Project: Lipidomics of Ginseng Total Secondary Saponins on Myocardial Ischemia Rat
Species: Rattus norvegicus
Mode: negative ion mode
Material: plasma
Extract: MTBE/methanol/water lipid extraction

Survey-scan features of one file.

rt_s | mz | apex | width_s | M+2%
706 | 723.503 | 3.4e4 | 17 | -
706 | 824.546 | 2.0e4 | 5 | -
706 | 762.541 | 2.0e4 | 7 | -
707 | 740.493 | 7.2e4 | 19 | 8
708 | 881.519 | 1.0e5 | 5 | 14
709 | 898.561 | 7.8e4 | 5 | 15
709 | 713.474 | 6.6e4 | 16 | 32
711 | 848.545 | 2.1e4 | 8 | 9
715 | 857.517 | 1.4e6 | 5 | 12
715 | 925.507 | 7.2e4 | 4 | 15
715 | 428.759 | 4.1e4 | 5 | -
716 | 733.551 | 3.9e4 | 6 | 10
716 | 774.530 | 2.5e4 | 7 | -
717 | 874.560 | 5.3e5 | 5 | 14
717 | 732.483 | 6.3e4 | 5 | 9
717 | 942.548 | 2.0e4 | 6 | 14
717 | 437.280 | 1.9e4 | 5 | -
718 | 833.518 | 4.8e5 | 5 | 12
718 | 901.506 | 3.3e4 | 5 | 13
718 | 416.759 | 1.7e4 | 4 | -
719 | 883.535 | 1.9e5 | 6 | 15
719 | 824.545 | 5.1e4 | 7 | -
720 | 729.179 | 1.1e5 | 5 | 29
720 | 800.545 | 1.0e5 | 6 | 12
721 | 719.488 | 1.7e5 | 4 | 9
721 | 859.535 | 1.0e5 | 6 | 14
721 | 918.549 | 5.8e4 | 5 | 15
721 | 758.499 | 5.7e4 | 6 | 11
721 | 867.551 | 2.2e4 | 5 | -
721 | 763.562 | 2.0e4 | 5 | -
723 | 826.560 | 9.9e5 | 5 | 10
723 | 843.552 | 1.6e4 | 4 | -
723 | 816.532 | 1.5e4 | 5 | -
724 | 871.535 | 4.9e5 | 4 | 13
724 | 762.530 | 1.8e5 | 5 | 7
724 | 745.504 | 8.9e4 | 5 | -
724 | 894.549 | 4.7e4 | 5 | 13
724 | 413.280 | 3.1e4 | 5 | -
724 | 812.545 | 1.8e4 | 5 | -
725 | 909.551 | 3.2e5 | 4 | 13
725 | 847.535 | 1.9e4 | 4 | -
726 | 796.514 | 8.6e4 | 4 | -
726 | 788.546 | 3.8e4 | 6 | -
726 | 840.532 | 2.5e4 | 4 | -
726 | 815.554 | 2.5e4 | 4 | -
726 | 746.497 | 1.8e4 | 4 | -
726 | 425.286 | 1.7e4 | 4 | -
727 | 850.560 | 2.0e6 | 5 | 13
727 | 747.566 | 1.5e6 | 4 | 9
727 | 425.280 | 6.3e4 | 5 | -
728 | 885.550 | 4.0e6 | 4 | 12
728 | 442.775 | 1.3e5 | 4 | -
729 | 861.551 | 1.7e5 | 4 | -
730 | 747.545 | 8.8e4 | 10 | -
730 | 748.482 | 8.7e4 | 6 | -
730 | 876.577 | 3.4e4 | 6 | -
731 | 748.539 | 3.9e4 | 9 | -
731 | 748.637 | 2.0e4 | 10 | -
731 | 747.272 | 1.7e4 | 9 | -
731 | 748.650 | 1.6e4 | 10 | -
731 | 760.551 | 1.6e4 | 9 | -
731 | 760.535 | 1.5e4 | 5 | -
732 | 747.517 | 1.5e7 | 10 | 10
732 | 748.589 | 3.2e4 | 9 | -
732 | 747.724 | 1.9e4 | 9 | -
732 | 747.246 | 1.9e4 | 6 | -
732 | 747.799 | 1.7e4 | 11 | -
732 | 747.178 | 1.7e4 | 8 | -
732 | 747.807 | 1.6e4 | 12 | -
733 | 760.513 | 2.8e6 | 10 | 9
733 | 815.506 | 5.7e4 | 11 | -
733 | 810.514 | 5.6e4 | 10 | -
733 | 748.497 | 5.1e4 | 9 | -
733 | 747.745 | 1.9e4 | 10 | -
733 | 747.225 | 1.5e4 | 7 | -
733 | 748.741 | 1.5e4 | 6 | -
733 | 748.678 | 1.5e4 | 8 | -
734 | 747.434 | 4.6e4 | 10 | 21
734 | 747.408 | 3.6e4 | 10 | -
734 | 747.394 | 3.1e4 | 10 | 24
734 | 773.581 | 2.2e4 | 4 | -
734 | 747.832 | 2.2e4 | 10 | -
734 | 747.211 | 1.8e4 | 8 | -
734 | 747.258 | 1.6e4 | 10 | -
735 | 747.341 | 2.5e4 | 9 | -
735 | 747.780 | 1.6e4 | 10 | -
735 | 747.906 | 1.5e4 | 7 | -
736 | 826.561 | 1.5e6 | 5 | 12
736 | 413.280 | 4.0e4 | 4 | -
736 | 760.487 | 2.3e4 | 7 | -
736 | 760.565 | 1.8e4 | 19 | -
736 | 758.534 | 1.7e4 | 6 | -
738 | 852.577 | 1.1e5 | 14 | 15
738 | 792.532 | 2.3e4 | 5 | -
739 | 802.560 | 4.7e6 | 6 | 10
739 | 401.280 | 1.6e5 | 5 | -
739 | 401.285 | 3.8e4 | 5 | -
739 | 870.549 | 2.3e4 | 7 | -
742 | 802.541 | 6.7e4 | 6 | 18
742 | 761.582 | 3.8e4 | 6 | -
